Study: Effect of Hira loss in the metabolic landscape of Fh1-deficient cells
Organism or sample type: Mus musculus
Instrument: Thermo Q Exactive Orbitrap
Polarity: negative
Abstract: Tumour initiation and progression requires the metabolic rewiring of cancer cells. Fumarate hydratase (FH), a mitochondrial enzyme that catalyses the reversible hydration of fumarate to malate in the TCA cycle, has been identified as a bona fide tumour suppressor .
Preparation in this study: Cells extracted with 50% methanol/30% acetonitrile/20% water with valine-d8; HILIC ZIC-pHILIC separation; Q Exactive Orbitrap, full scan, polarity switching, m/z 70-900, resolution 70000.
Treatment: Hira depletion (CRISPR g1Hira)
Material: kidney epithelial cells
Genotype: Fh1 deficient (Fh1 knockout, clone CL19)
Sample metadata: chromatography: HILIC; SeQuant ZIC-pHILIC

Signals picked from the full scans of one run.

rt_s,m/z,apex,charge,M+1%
1003,162.906,1.2e5,-,-
1003,169.969,1.2e5,-,-
1003,76.199,1.2e5,-,-
1003,228.842,1.1e5,-,-
1004,190.944,8.7e5,-,-
1004,269.928,6.0e5,-,-
1004,683.774,5.0e5,3,106
1004,73.978,4.8e5,-,-
1004,199.956,4.8e5,-,-
1004,125.981,4.7e5,-,-
1004,641.779,4.5e5,-,-
1004,110.217,4.1e5,-,-
1004,286.891,4.0e5,-,-
1004,655.792,3.7e5,-,-
1004,754.418,3.6e5,-,-
1004,128.981,3.3e5,-,-
1004,388.889,3.3e5,-,-
1004,774.750,3.0e5,-,-
1004,268.918,2.1e5,-,-
1004,637.295,1.9e5,-,-
1004,588.837,1.9e5,-,-
1004,82.087,1.7e5,-,-
1004,142.983,1.6e5,-,-
1004,85.752,1.4e5,-,-
1004,124.983,1.1e5,-,-
1006,150.963,9.9e5,-,-
1006,489.855,9.9e5,-,-
1006,81.991,9.3e5,-,-
1006,772.246,9.0e5,-,-
1006,864.719,8.6e5,-,-
1006,482.872,8.4e5,-,-
1006,767.414,8.4e5,-,-
1006,303.910,7.4e5,-,-
1006,825.229,7.3e5,-,-
1006,792.243,7.2e5,2,59
1006,674.799,7.1e5,-,-
1006,580.314,6.2e5,-,-
1006,145.979,5.9e5,-,-
1006,571.822,5.7e5,-,-
1006,873.379,5.7e5,-,-
